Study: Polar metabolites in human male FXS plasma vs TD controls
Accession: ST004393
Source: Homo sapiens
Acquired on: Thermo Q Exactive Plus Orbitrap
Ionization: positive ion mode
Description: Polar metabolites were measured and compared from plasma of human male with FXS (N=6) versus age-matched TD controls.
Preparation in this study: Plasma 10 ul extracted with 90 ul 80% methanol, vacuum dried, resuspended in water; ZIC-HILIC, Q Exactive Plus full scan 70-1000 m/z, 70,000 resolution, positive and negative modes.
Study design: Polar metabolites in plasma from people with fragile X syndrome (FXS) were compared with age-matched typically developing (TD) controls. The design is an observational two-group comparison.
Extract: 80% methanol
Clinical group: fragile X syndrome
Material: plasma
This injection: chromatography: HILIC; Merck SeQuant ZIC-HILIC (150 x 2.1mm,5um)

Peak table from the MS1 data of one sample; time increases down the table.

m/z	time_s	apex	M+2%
89.842	114	4.4e5	-
770.566	114	4.1e5	-
482.383	114	4.1e5	-
517.388	114	4.0e5	-
798.596	114	3.9e5	-
484.399	114	3.6e5	-
293.190	114	3.2e5	-
685.203	114	3.2e5	-
822.635	114	3.0e5	-
84.620	114	2.8e5	-
530.347	114	2.6e5	-
510.415	114	2.6e5	-
181.158	114	2.4e5	-
790.572	114	2.4e5	-
89.954	114	2.3e5	-
300.198	114	2.2e5	-
796.525	114	2.1e5	-
778.536	114	1.8e5	-
86.728	114	1.6e5	-
87.173	114	1.6e5	-
88.289	114	1.6e5	-
226.180	114	1.5e5	-
453.357	114	1.4e5	-
293.210	114	1.4e5	-
820.582	114	1.4e5	-
337.200	114	1.3e5	-
511.399	114	1.3e5	-
429.336	114	1.2e5	-
822.597	114	1.2e5	-
856.583	114	1.2e5	-
746.567	116	4.2e5	-
537.414	116	4.1e5	-
221.153	116	3.8e5	-
433.367	116	3.8e5	-
706.537	116	2.9e5	-
161.132	116	2.4e5	-
189.640	116	2.2e5	-
526.410	116	2.2e5	-
149.096	116	2.1e5	-
508.399	116	2.1e5	-
473.362	116	1.9e5	-
485.383	116	1.9e5	-
533.383	116	1.9e5	-
455.372	116	1.9e5	-
480.368	116	1.8e5	-
561.413	116	1.6e5	-
151.112	116	1.5e5	-
800.613	116	1.4e5	-
296.230	116	1.1e5	-
165.091	116	1.1e5	-
189.891	116	8.9e4	-
804.551	117	5.0e5	-
547.218	117	3.6e5	-
119.086	117	2.9e5	-
421.316	117	2.7e5	-
445.330	117	1.9e5	-
121.101	117	1.7e5	-
84.061	117	1.6e5	-
419.315	117	1.6e5	-
498.378	117	1.4e5	-
479.336	117	1.3e5	-
848.650	117	1.3e5	-
315.195	117	1.2e5	-
137.096	117	1.2e5	-
86.950	118	5.0e5	-
463.341	118	4.7e5	-
684.202	118	4.5e5	-
758.626	118	4.1e5	-
449.312	118	3.2e5	-
439.341	118	3.0e5	-
369.351	118	2.6e5	-
421.331	118	2.2e5	-
437.325	118	2.0e5	-
353.195	118	2.0e5	-
823.638	118	1.9e5	-
441.357	118	1.8e5	-
451.341	118	1.5e5	-
460.269	118	1.3e5	-
239.164	118	1.2e5	-
230.140	118	1.0e5	-
500.394	118	9.1e4	-
267.122	120	3.9e5	-
121.065	120	3.6e5	-
249.184	120	3.0e5	-
269.226	120	2.2e5	-
311.305	120	2.2e5	-
123.117	120	2.2e5	-
647.233	120	2.0e5	-
369.169	120	1.6e5	-
461.325	120	1.6e5	-
311.221	120	1.5e5	-
489.356	120	1.5e5	-
209.153	120	1.2e5	-
267.195	120	1.1e5	-
115.075	120	1.1e5	-
246.152	121	4.2e5	-
159.065	121	3.6e5	-
78.174	121	2.9e5	-
195.138	121	2.1e5	-
790.616	121	2.1e5	-
727.574	121	2.1e5	-
113.060	121	1.8e5	-
232.136	121	1.7e5	-
281.101	121	1.6e5	-
111.081	121	1.4e5	-
125.096	121	1.4e5	-
119.049	121	1.4e5	-
158.081	121	1.2e5	-
84.081	121	1.2e5	-
183.078	123	5.1e5	-
228.196	123	4.0e5	-
123.080	123	3.5e5	-
258.242	123	3.2e5	-
316.211	123	2.5e5	-
431.315	123	2.2e5	-
209.059	123	2.2e5	-
77.951	123	1.6e5	-
167.106	123	1.5e5	-
101.060	123	1.2e5	-
228.232	123	1.1e5	-
393.298	123	1.1e5	-
99.044	123	8.7e4	-
731.604	124	4.3e5	-
526.292	124	3.9e5	-
673.527	124	3.0e5	-
757.620	124	2.8e5	-
401.159	124	2.8e5	-
218.121	124	2.2e5	-
255.159	124	1.8e5	-
647.511	124	1.7e5	-
78.286	124	1.4e5	-
528.308	124	1.3e5	-
785.650	126	4.9e5	-
518.493	126	2.6e5	-
758.221	126	2.2e5	-
140.011	126	1.9e5	-
550.387	127	4.9e5	-
809.649	127	2.4e5	-
181.122	127	1.0e5	-
572.370	128	5.1e5	-
506.359	128	4.9e5	-
400.342	128	4.2e5	-
538.386	128	3.1e5	-
428.373	128	2.8e5	-
536.370	128	2.7e5	-
141.091	128	2.3e5	-
258.279	128	1.9e5	-
131.091	128	1.1e5	-
454.292	130	5.4e5	-
799.667	130	2.5e5	-
598.316	130	2.5e5	-
552.402	130	2.3e5	-
127.031	130	1.5e5	-
71.073	130	8.9e4	-
558.295	131	3.2e5	-
130.084	131	2.7e5	-
208.133	131	1.2e5	-
814.685	133	2.8e5	-
172.133	133	2.5e5	-
787.664	133	2.3e5	-
184.065	133	1.3e5	-
991.670	134	4.3e5	-
124.084	134	4.1e5	-
398.326	134	1.6e5	-
116.143	134	1.2e5	-
478.328	136	5.3e5	-
370.294	136	4.7e5	-
274.273	136	2.4e5	-
476.307	136	2.2e5	-
166.086	136	1.8e5	-
347.159	136	1.6e5	-
535.298	136	1.1e5	-
464.216	137	3.0e5	-
377.133	137	2.7e5	-
432.279	137	2.3e5	-
681.238	137	2.1e5	-
366.263	137	1.8e5	-
84.509	137	1.7e5	-
540.365	138	5.1e5	-
450.320	138	4.4e5	-
244.190	138	4.3e5	-
490.206	138	4.2e5	-
478.196	138	4.2e5	-
223.118	138	2.6e5	-
574.317	138	2.3e5	-
304.247	138	1.7e5	-
301.284	138	1.7e5	-
815.693	138	1.5e5	-
95.086	138	1.1e5	-
343.295	140	4.5e5	-
388.253	140	3.5e5	-
356.279	140	3.2e5	-
417.153	140	1.9e5	-
482.238	140	1.4e5	-
412.305	140	7.6e4	-
534.295	141	5.2e5	-
205.097	141	4.1e5	-
234.133	141	3.2e5	-
649.249	141	2.3e5	-
165.031	141	2.0e5	-
212.164	141	2.0e5	-
363.216	141	1.8e5	-
245.185	141	1.7e5	-
536.334	141	1.7e5	-
319.128	141	1.6e5	-
538.349	141	1.2e5	-
872.768	141	9.2e4	-
546.524	141	9.1e4	-
344.227	143	4.0e5	-
340.248	143	4.0e5	-
478.208	143	3.9e5	-
271.165	143	3.0e5	-
330.263	143	2.6e5	-
352.165	143	1.7e5	-
366.336	143	1.6e5	-
97.065	143	1.2e5	-
185.201	143	8.4e4	-
502.328	143	7.8e4	-
283.175	144	3.4e5	-
221.169	144	2.5e5	-
300.201	144	2.3e5	-
317.149	144	1.8e5	-
480.211	144	1.5e5	-
534.316	144	1.3e5	-
647.233	144	1.2e5	-
456.331	144	9.8e4	-
510.318	144	8.9e4	-
210.112	144	8.6e4	-
135.117	144	8.4e4	-
380.255	145	5.2e5	-
248.131	145	4.5e5	-
194.081	145	4.0e5	-
476.191	145	3.9e5	-
416.315	145	2.8e5	-
358.258	145	2.6e5	-
338.232	145	2.6e5	-
522.179	145	2.6e5	-
378.240	145	2.3e5	-
306.263	145	2.2e5	-
331.128	145	2.1e5	-
257.226	145	2.0e5	-
466.316	145	2.0e5	-
418.143	145	2.0e5	-
180.102	145	2.0e5	-
386.289	145	1.9e5	-
384.274	145	1.5e5	-
234.112	145	1.5e5	-
257.149	145	1.1e5	-
183.101	145	1.0e5	-
133.101	145	1.0e5	-
256.175	145	1.0e5	-
231.170	145	9.6e4	-
301.118	147	4.7e5	-
300.216	147	4.0e5	-
307.128	147	3.0e5	-
524.248	147	1.6e5	-
140.107	147	1.0e5	-
332.242	148	3.6e5	-
125.107	148	3.1e5	-
402.212	148	1.7e5	-
143.118	148	1.4e5	-
182.129	148	1.2e5	-
797.527	148	1.0e5	-
243.134	148	1.0e5	-
330.227	148	8.6e4	-
189.113	148	8.3e4	-
190.107	150	2.4e5	-
492.477	150	1.1e5	-
133.086	150	1.1e5	-
824.554	150	7.5e4	-
111.044	150	6.8e4	-
211.180	151	1.5e5	-
365.206	151	1.3e5	-
182.165	151	7.5e4	-
140.070	151	6.9e4	-
129.055	151	6.8e4	-
212.118	153	3.4e5	-
204.138	153	2.6e5	-
796.524	153	1.5e5	-
630.617	153	1.2e5	-
71.073	153	1.2e5	-
519.496	153	7.8e4	-
155.118	154	1.7e5	-
232.040	154	1.5e5	-
190.053	154	1.0e5	-
96.081	154	1.0e5	-
119.085	154	8.9e4	-
122.085	155	7.7e4	-
182.081	155	5.3e4	-
104.118	157	4.0e5	-
272.185	157	1.7e5	-
178.129	157	1.1e5	-
212.105	157	6.7e4	-
333.168	157	6.3e4	-
227.139	157	4.9e4	-
344.149	157	4.7e4	-
192.138	158	3.5e5	-
172.097	158	1.2e5	-
181.026	158	9.8e4	-
248.169	158	7.9e4	-
127.058	158	6.1e4	-
196.108	158	5.1e4	-
122.086	160	8.2e4	-
258.109	160	6.9e4	-
370.354	161	7.4e4	-
138.091	163	2.2e5	-
140.034	163	6.9e4	-
898.783	163	6.8e4	-
193.154	163	5.7e4	-
249.144	164	7.0e4	-
140.069	164	5.5e4	-
168.149	164	4.9e4	-
119.085	166	8.2e4	-
143.039	166	5.4e4	-
100.076	167	4.1e5	-
260.185	167	2.8e5	-
150.077	167	2.4e5	-
169.097	167	2.3e5	-
125.082	167	1.9e5	-
105.074	167	1.2e5	-
166.032	167	8.2e4	-
631.621	167	4.8e4	-
89.060	168	1.9e5	-
206.139	168	9.7e4	-
168.123	168	9.3e4	-
179.119	168	9.2e4	-
184.108	168	8.5e4	-
242.284	168	7.1e4	-
169.133	168	7.0e4	-
112.039	168	6.6e4	-
175.086	168	5.4e4	-
164.118	168	4.7e4	-
342.336	170	2.0e5	-
94.930	170	3.7e4	-
150.102	171	6.0e4	-
152.100	173	5.6e4	-
873.771	173	5.0e4	-
252.144	173	4.8e4	-
118.089	174	2.1e5	-
183.113	174	1.9e5	-
152.070	174	1.8e5	-
119.085	174	8.1e4	-
284.185	174	7.8e4	-
269.100	174	6.6e4	-
428.275	174	5.0e4	-
178.114	176	1.6e5	-
118.123	176	1.1e5	-
174.055	176	6.0e4	-
547.490	176	5.8e4	-
219.113	176	5.1e4	-
207.028	176	5.0e4	-
171.185	177	1.3e5	-
310.175	177	1.0e5	-
284.331	177	8.9e4	-
386.192	177	5.1e4	-
814.686	177	4.7e4	-
98.984	177	4.7e4	-
142.122	177	4.5e4	-
129.066	178	2.3e5	-
248.091	178	1.9e5	-
874.784	178	1.1e5	-
180.065	178	7.2e4	-
181.061	178	7.0e4	-
175.108	178	5.3e4	-
279.231	178	5.3e4	-
305.215	178	5.1e4	-
128.090	178	4.8e4	-
227.139	178	4.5e4	-
178.115	180	1.8e5	-
546.487	180	1.1e5	-
193.097	180	1.0e5	-
105.034	180	6.3e4	-
145.108	180	5.0e4	-
123.080	180	4.3e4	-
205.133	181	3.7e4	-
165.066	183	8.0e4	-
266.114	183	5.9e4	-
172.169	183	5.4e4	-
247.107	184	1.7e5	-
84.045	186	2.6e5	-
136.076	186	1.3e5	-
313.175	186	9.0e4	-
208.154	186	6.2e4	-
129.055	186	5.1e4	-
164.070	186	4.4e4	-
119.085	187	7.9e4	-
72.045	187	7.1e4	-
601.265	187	4.6e4	-
122.060	187	4.4e4	-
414.336	189	6.5e4	-
140.069	189	6.2e4	-
220.108	189	5.9e4	-
258.169	190	6.4e4	-
190.050	191	3.1e5	-
174.112	191	1.6e5	-
235.118	191	8.1e4	-
147.076	191	7.8e4	-
124.052	191	5.1e4	-
335.130	191	5.0e4	-
117.066	191	4.9e4	-
